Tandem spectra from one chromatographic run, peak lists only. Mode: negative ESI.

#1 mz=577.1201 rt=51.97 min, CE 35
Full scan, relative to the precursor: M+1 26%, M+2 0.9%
- 25-100%: 193.024, 235.166, 261.093, 279.067, 383.001, 401.099, 408.936, 517.022
- 0-25%: 167.016, 202.105, 207.120, 215.037, 217.148, 233.171, 287.140, 305.037, 323.033, 339.054, 341.093, 349.079, 365.037, 558.414

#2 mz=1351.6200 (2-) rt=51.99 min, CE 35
- 25-100%: 1187.580, 1205.582, 1247.590, 1291.593, 1309.568
- 0-25%: 673.509, 791.534, 835.535, 877.446, 881.574, 925.537, 949.564, 967.477, 985.486, 991.343, 1009.539, 1025.534, 1043.457, 1189.597, 1204.976, 1246.973, 1333.454

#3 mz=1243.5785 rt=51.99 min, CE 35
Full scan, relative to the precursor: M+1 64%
- 25-100%: 893.567, 917.567, 955.610, 981.592, 1081.522, 1225.504
- 0-25%: 465.151, 471.475, 629.362, 747.572, 765.379, 899.405, 935.629, 937.434, 963.660, 1063.489, 1079.594, 1080.575, 1097.468, 1131.436, 1133.320, 1224.814

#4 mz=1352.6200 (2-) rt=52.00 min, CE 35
- 25-100%: 1187.544, 1205.572, 1206.638, 1247.536, 1291.557, 1292.633, 1309.562, 1310.698
- 0-25%: 835.480, 877.498, 925.429, 949.391, 967.514, 968.581, 991.484, 1025.510, 1043.620, 1188.575, 1248.544, 1333.551, 1334.465, 1393.540

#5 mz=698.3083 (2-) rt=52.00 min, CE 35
- 25-100%: 675.190
- 0-25%: 435.243, 447.532, 457.257, 513.509, 521.807, 615.382, 616.378, 634.925, 637.314, 638.293, 645.098, 653.653, 654.362, 676.155, 676.938, 679.248, 1071.468, 1173.927, 1350.219, 1351.280, 1351.936

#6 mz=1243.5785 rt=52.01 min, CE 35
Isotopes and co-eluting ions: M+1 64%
- 25-100%: 893.495, 917.457, 955.511, 956.520, 981.587, 1081.550, 1225.431
- 0-25%: 451.433, 471.537, 747.434, 748.587, 765.459, 894.487, 899.431, 918.517, 937.519, 982.540, 1080.353, 1082.619, 1097.510, 1098.436, 1226.492

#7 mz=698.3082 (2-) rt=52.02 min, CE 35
- 25-100%: 675.336, 1351.588
- 0-25%: 371.740, 373.298, 438.449, 491.461, 616.836, 623.952, 625.366, 637.326, 645.343, 651.373, 652.386, 654.394, 658.926, 662.183, 677.090, 679.219, 688.560, 945.141, 967.313, 1234.081

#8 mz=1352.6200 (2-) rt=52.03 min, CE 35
- 25-100%: 1187.538, 1205.603, 1206.710, 1247.559, 1291.604, 1309.574, 1310.682
- 0-25%: 925.539, 949.449, 967.484, 968.490, 1009.657, 1025.567, 1043.485, 1188.528, 1189.587, 1248.549, 1290.947, 1292.630, 1333.519, 1334.562, 1393.720

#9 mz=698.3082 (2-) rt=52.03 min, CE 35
- 25-100%: 675.224
- 0-25%: 287.028, 519.496, 645.181, 654.363, 681.307, 1291.688, 1351.540

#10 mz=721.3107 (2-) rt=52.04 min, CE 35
- 25-100%: 501.376, 676.756, 683.225, 689.613, 697.893, 877.553, 1041.578, 1407.662
- 0-25%: 293.315, 391.479, 469.517, 497.325, 555.201, 566.612, 593.179, 609.041, 621.997, 627.698, 650.359, 699.819, 702.898, 1352.780

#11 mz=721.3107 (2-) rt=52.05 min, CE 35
- 25-100%: 257.203, 501.252, 514.301, 554.306, 559.550, 586.412, 614.449, 624.914, 637.384, 645.448, 668.947, 677.850, 685.197, 690.405, 700.141, 703.277, 956.740, 1099.507, 1250.365, 1397.463, 1406.331, 1407.764

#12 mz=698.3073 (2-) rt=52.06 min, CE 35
- 25-100%: 369.361, 373.310, 403.289, 513.253, 514.157, 524.321, 555.318, 628.369, 652.666, 653.890, 654.590, 655.709, 661.892, 675.379, 1071.948, 1072.956
- 0-25%: 374.504, 410.468, 490.434, 624.019, 679.258, 680.331

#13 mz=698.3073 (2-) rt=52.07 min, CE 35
- 25-100%: 675.285
- 0-25%: 259.053, 287.131, 645.206, 654.334, 681.290, 1291.508

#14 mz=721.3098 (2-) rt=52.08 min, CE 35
- 25-100%: 285.908, 410.102, 531.322, 607.612, 625.605, 699.989, 703.222, 711.493, 827.612, 942.589, 1099.475, 1406.563
- 0-25%: 329.432, 504.664, 635.524, 691.551, 1024.809

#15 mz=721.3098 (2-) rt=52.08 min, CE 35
- 25-100%: 219.037, 359.252, 498.032, 544.690, 634.390, 676.809, 685.184, 691.636, 698.519, 700.522, 944.642, 1101.434, 1274.746, 1323.105
- 0-25%: 269.221, 291.678, 429.432, 453.164, 580.050, 649.034, 1289.406, 1397.193

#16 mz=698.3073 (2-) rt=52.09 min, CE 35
- 25-100%: 287.153, 519.398, 675.460
- 0-25%: 258.984, 269.276, 353.481, 395.118, 449.365, 501.339, 555.090, 639.374, 645.620, 654.772, 657.067, 667.356, 676.248, 677.362, 678.960, 681.288, 1291.764, 1351.409, 1352.632

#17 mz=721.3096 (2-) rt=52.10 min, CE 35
- 25-100%: 558.110, 676.536, 685.282, 689.522, 697.492, 992.908
- 0-25%: 345.838, 391.299, 413.484, 571.271, 618.966, 630.090, 646.789, 677.392, 700.413, 984.477, 1131.830, 1396.924

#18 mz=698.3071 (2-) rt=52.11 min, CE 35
- 25-100%: 675.239
- 0-25%: 645.369, 654.374, 1291.634

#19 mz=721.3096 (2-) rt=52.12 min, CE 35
- 25-100%: 391.427, 537.313, 571.693, 593.275, 677.287, 691.631, 832.044, 943.639

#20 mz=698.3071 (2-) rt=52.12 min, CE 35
- 25-100%: 519.325, 675.727, 681.281
- 0-25%: 197.237, 215.590, 259.161, 267.278, 269.020, 287.093, 373.330, 417.255, 439.223, 449.082, 501.399, 542.290, 646.008, 654.670, 655.528, 662.149, 667.179, 1292.693, 1352.453

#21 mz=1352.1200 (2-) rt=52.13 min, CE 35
- 25-100%: 1187.513, 1205.561, 1247.572, 1291.524, 1309.539
- 0-25%: 749.428, 791.721, 835.440, 877.621, 881.383, 925.575, 949.462, 967.394, 991.478, 1009.532, 1025.573, 1043.690, 1189.578, 1292.443, 1310.606, 1333.530, 1393.605

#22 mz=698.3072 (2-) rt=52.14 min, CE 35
- 25-100%: 675.671
- 0-25%: 259.075, 286.985, 483.460, 501.395, 519.200, 536.232, 580.225, 645.529, 654.833, 662.829, 669.600, 676.403, 677.110, 678.719, 680.907, 1020.894, 1351.990

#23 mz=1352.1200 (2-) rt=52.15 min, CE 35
- 25-100%: 1187.694, 1205.544, 1247.464, 1291.544, 1309.532
- 0-25%: 791.420, 817.337, 835.489, 877.554, 881.687, 925.502, 949.438, 967.495, 991.362, 1009.562, 1025.502, 1043.524, 1189.572, 1206.621, 1273.537, 1333.438, 1393.611

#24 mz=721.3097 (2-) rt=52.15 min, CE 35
- 25-100%: 320.936, 427.442, 465.115, 521.434, 577.373, 678.386, 691.503, 703.692, 712.332, 1409.914
- 0-25%: 255.442, 330.282, 397.405, 509.758, 519.016, 528.351, 542.087, 545.251, 635.558, 679.497, 700.834

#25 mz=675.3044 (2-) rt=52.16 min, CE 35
- 25-100%: 654.347
- 0-25%: 606.370, 615.373, 624.366, 633.393, 645.328, 973.538, 1231.557, 1291.505

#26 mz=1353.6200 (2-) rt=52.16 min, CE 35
- 25-100%: 1188.609, 1206.580, 1248.512, 1292.616, 1309.555, 1310.563, 1311.592
- 0-25%: 878.583, 950.471, 968.473, 992.376, 1043.489, 1044.541, 1187.835, 1189.601, 1205.525, 1207.602, 1249.599, 1291.666, 1293.614, 1334.460, 1394.542

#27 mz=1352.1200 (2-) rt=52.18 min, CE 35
- 25-100%: 1187.501, 1205.538, 1247.505, 1291.522, 1309.600, 1947.615
- 0-25%: 749.580, 791.428, 835.548, 877.472, 881.488, 925.507, 949.526, 967.518, 991.357, 1009.402, 1025.598, 1043.492, 1189.565, 1310.565, 1333.456, 1393.539

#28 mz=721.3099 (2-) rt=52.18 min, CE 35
- 25-100%: 329.294, 534.836, 590.636, 650.531, 690.978, 691.775, 698.704, 699.396, 704.198
- 0-25%: 230.323, 267.165, 312.110, 365.207, 392.560, 437.436, 468.520, 556.035, 559.262, 679.630, 693.659

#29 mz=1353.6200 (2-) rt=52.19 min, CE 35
- 25-100%: 1188.613, 1205.721, 1206.580, 1248.597, 1292.581, 1310.603, 1311.548
- 0-25%: 836.559, 878.529, 950.455, 967.613, 968.534, 1026.581, 1044.526, 1187.690, 1189.552, 1207.612, 1291.578, 1293.611, 1309.593, 1333.576, 1334.535

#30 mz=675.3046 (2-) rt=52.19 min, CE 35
- 25-100%: 654.304
- 0-25%: 606.349, 615.418, 624.406, 633.430, 645.259, 973.583, 1231.552, 1291.602

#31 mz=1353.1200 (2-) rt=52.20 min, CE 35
- 25-100%: 1188.536, 1205.538, 1206.532, 1248.510, 1292.581, 1309.640, 1310.617
- 0-25%: 877.430, 878.426, 950.422, 967.470, 968.479, 1026.638, 1044.531, 1187.662, 1247.474, 1291.649, 1311.672, 1333.473, 1334.495, 1393.548, 1394.558

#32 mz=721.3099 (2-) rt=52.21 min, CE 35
- 25-100%: 277.386, 670.054, 676.485, 700.251, 701.294
- 0-25%: 232.998, 255.268, 465.263, 519.441, 592.735, 609.292, 620.552, 678.559, 686.234, 691.823, 704.229, 836.873, 1354.614

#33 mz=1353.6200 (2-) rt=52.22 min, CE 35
- 25-100%: 1188.499, 1206.536, 1248.508, 1292.551, 1309.787, 1310.603, 1311.653
- 0-25%: 967.691, 968.520, 1044.615, 1189.565, 1205.570, 1207.657, 1247.509, 1249.476, 1291.564, 1293.703, 1333.958, 1334.565, 1335.501, 1394.515, 1395.549

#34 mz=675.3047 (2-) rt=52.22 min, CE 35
- 25-100%: 654.372
- 0-25%: 606.449, 615.470, 624.352, 633.438, 645.388, 973.580, 1231.558, 1291.607

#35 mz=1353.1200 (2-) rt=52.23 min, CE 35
- 25-100%: 1188.607, 1205.586, 1206.515, 1248.524, 1292.609, 1309.726, 1310.621, 1334.530
- 0-25%: 967.549, 968.525, 1010.552, 1026.595, 1043.472, 1044.578, 1187.561, 1190.576, 1247.649, 1291.671, 1311.672, 1333.602, 1393.447, 1394.712

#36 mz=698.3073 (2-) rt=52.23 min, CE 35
- 25-100%: 501.457, 655.388, 676.404, 681.301
- 0-25%: 259.107, 269.185, 287.224, 325.161, 374.940, 483.408, 519.178, 537.327, 633.663, 636.393, 646.540, 653.431, 663.409, 667.298, 669.363, 669.967, 1293.434, 1354.004

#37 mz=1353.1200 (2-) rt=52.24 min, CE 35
- 25-100%: 1188.552, 1206.520, 1292.539, 1309.579, 1310.586
- 0-25%: 878.523, 950.458, 968.589, 1026.535, 1044.603, 1187.477, 1189.569, 1190.569, 1205.525, 1247.589, 1248.509, 1291.554, 1311.614, 1334.627, 1393.494, 1394.538, 1961.048

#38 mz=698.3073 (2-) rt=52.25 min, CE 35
- 25-100%: 676.233
- 0-25%: 259.199, 268.959, 287.302, 489.296, 501.465, 506.314, 519.345, 537.501, 633.849, 637.596, 646.298, 653.440, 655.431, 663.400, 668.322, 677.642, 678.935, 681.334, 1293.698

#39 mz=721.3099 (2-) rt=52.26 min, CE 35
- 25-100%: 309.077, 435.029, 457.060, 514.987, 517.317, 560.429, 579.096, 654.461, 676.419, 679.102, 684.279, 686.405, 692.336, 704.475
- 0-25%: 473.458, 474.978, 648.126, 672.039, 705.745, 707.175, 1351.577, 1384.052

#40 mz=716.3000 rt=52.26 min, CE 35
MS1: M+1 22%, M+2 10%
- 25-100%: 268.188, 321.288, 357.095, 363.151, 430.523, 518.478, 555.485, 679.894, 697.358, 698.455
- 0-25%: 536.673, 548.136, 553.469, 561.118, 580.576, 612.145, 653.425, 671.280, 672.273, 674.292, 687.434, 699.491

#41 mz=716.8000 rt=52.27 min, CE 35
- 25-100%: 641.231, 675.179, 693.222, 698.347
- 0-25%: 370.408, 470.232, 553.634, 558.083, 566.762, 579.514, 588.481, 610.476, 631.523, 638.467, 640.068, 657.520, 658.424, 671.509, 680.109, 686.289, 699.460, 704.039

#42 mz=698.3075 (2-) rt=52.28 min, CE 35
- 25-100%: 655.473, 676.203
- 0-25%: 269.115, 286.977, 387.143, 396.402, 414.884, 424.157, 483.223, 509.021, 519.140, 606.948, 656.937, 663.123, 667.271, 676.928, 681.241, 1123.691, 1353.833

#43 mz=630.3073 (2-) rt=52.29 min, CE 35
- 25-100%: 600.441, 609.457
- 0-25%: 528.403, 1057.577, 1201.582

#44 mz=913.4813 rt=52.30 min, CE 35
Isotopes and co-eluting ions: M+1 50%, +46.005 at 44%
- 25-100%: 605.493, 763.468
- 0-25%: 453.454, 471.408, 473.429, 515.262, 543.552, 569.562, 585.450, 587.508, 603.455, 631.460, 654.546, 673.492, 701.542, 719.611, 737.510, 781.520, 867.527

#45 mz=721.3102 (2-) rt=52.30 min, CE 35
- 25-100%: 466.466, 615.936, 677.038, 686.074, 707.254, 1407.336
- 0-25%: 233.202, 239.187, 398.170, 440.137, 455.556, 473.188, 493.265, 643.126, 651.220, 660.807, 675.833, 678.180, 679.493, 704.147, 941.684, 1237.640

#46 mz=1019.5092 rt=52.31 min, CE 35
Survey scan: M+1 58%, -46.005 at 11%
- 25-100%: 933.471, 960.707, 997.068, 1001.984
- 0-25%: 758.064, 775.540, 875.335, 877.623, 943.584, 955.593, 959.508, 976.374, 977.532

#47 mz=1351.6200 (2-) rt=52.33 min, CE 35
- 25-100%: 1187.600, 1205.517, 1247.584, 1291.512, 1309.531
- 0-25%: 719.381, 749.477, 791.337, 835.527, 877.629, 881.472, 925.596, 949.354, 967.493, 991.334, 1009.520, 1025.544, 1043.605, 1147.636, 1189.630, 1223.494, 1333.395

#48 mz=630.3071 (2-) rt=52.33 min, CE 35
- 25-100%: 600.445, 609.484
- 0-25%: 1057.541, 1201.543

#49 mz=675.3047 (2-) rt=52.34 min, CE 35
- 25-100%: 654.452
- 0-25%: 606.347, 615.429, 624.259, 624.893, 645.362, 1231.662, 1291.548, 1292.575

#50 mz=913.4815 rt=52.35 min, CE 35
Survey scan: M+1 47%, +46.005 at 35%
- 25-100%: 605.484, 763.487
- 0-25%: 453.501, 473.523, 515.199, 569.457, 587.493, 603.455, 631.587, 654.401, 673.613, 675.611, 701.425, 719.562, 781.415, 867.513

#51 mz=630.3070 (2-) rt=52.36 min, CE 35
- 25-100%: 600.426, 609.496
- 0-25%: 528.373, 1057.593, 1201.514

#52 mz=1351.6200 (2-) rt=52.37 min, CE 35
- 25-100%: 1187.538, 1205.487, 1247.565, 1291.585, 1309.675, 1966.932
- 0-25%: 719.416, 763.627, 767.576, 835.605, 877.447, 881.730, 925.439, 949.436, 967.421, 991.401, 1009.488, 1025.641, 1043.478, 1189.647, 1333.494, 1949.470

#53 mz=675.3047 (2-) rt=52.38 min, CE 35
- 25-100%: 654.422
- 0-25%: 606.450, 615.395, 624.339, 633.477, 645.246, 973.633, 1231.568, 1291.563

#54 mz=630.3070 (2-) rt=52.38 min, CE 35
- 25-100%: 600.558, 609.582
- 0-25%: 610.492, 1057.616, 1058.579

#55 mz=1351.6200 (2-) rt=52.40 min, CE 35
- 25-100%: 1187.483, 1205.536, 1247.533, 1291.581, 1309.612
- 0-25%: 587.433, 749.514, 791.604, 835.530, 877.397, 881.468, 925.505, 949.458, 967.482, 991.374, 1009.595, 1025.540, 1043.661, 1147.554, 1189.548, 1273.503, 1333.547

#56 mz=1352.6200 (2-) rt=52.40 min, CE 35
- 25-100%: 1187.563, 1205.545, 1247.486, 1291.527, 1292.597, 1309.617, 1310.631
- 0-25%: 835.421, 877.446, 925.631, 949.369, 967.505, 1009.558, 1025.468, 1043.460, 1188.571, 1189.432, 1206.670, 1248.526, 1308.955, 1333.441, 1334.379

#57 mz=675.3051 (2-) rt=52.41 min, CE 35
- 25-100%: 654.416
- 0-25%: 606.398, 615.374, 624.364, 633.579, 645.252, 645.947, 973.502, 1231.531, 1291.607

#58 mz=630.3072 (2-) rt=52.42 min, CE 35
- 25-100%: 600.525, 609.595
- 0-25%: 528.638, 610.436, 1057.547, 1058.624, 1201.567

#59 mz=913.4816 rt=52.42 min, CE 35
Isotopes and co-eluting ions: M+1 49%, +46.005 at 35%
- 25-100%: 605.426, 763.442
- 0-25%: 453.495, 473.410, 543.505, 569.522, 585.577, 587.392, 654.348, 655.358, 673.396, 675.524, 701.642, 719.429, 867.514, 894.698

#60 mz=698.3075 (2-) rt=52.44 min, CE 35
- 25-100%: 654.160, 674.586, 675.317
- 0-25%: 523.277, 615.345, 645.456, 652.763, 662.350, 676.555, 679.658, 1211.549, 1231.614, 1290.666, 1291.379, 1349.676, 1350.535, 1351.639

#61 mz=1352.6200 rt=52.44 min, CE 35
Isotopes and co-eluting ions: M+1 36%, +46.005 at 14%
- 25-100%: 1187.526, 1205.512, 1206.517, 1247.550, 1291.595, 1309.620, 1310.705
- 0-25%: 835.568, 877.538, 881.451, 925.423, 949.353, 967.368, 1025.609, 1043.495, 1044.571, 1188.498, 1189.667, 1248.647, 1292.701, 1333.426, 1334.386

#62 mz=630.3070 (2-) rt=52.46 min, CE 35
- 25-100%: 600.574, 609.589
- 0-25%: 287.096, 528.554, 601.400, 610.412, 1057.536, 1201.512

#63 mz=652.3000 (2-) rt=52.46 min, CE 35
- 25-100%: 440.036, 473.100, 576.869, 607.798, 610.048, 614.065, 616.256, 619.279, 621.289, 622.009, 631.596, 634.542, 1059.247, 1101.567
- 0-25%: 208.079, 269.179, 280.271, 327.485, 328.539, 447.439, 628.976, 630.328

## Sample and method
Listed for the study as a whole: food metagenome, blank sample
Instrument: LTQ-FT (Thermo Fisher Scientific)
This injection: food: Tofu; organism: food metagenome
Project: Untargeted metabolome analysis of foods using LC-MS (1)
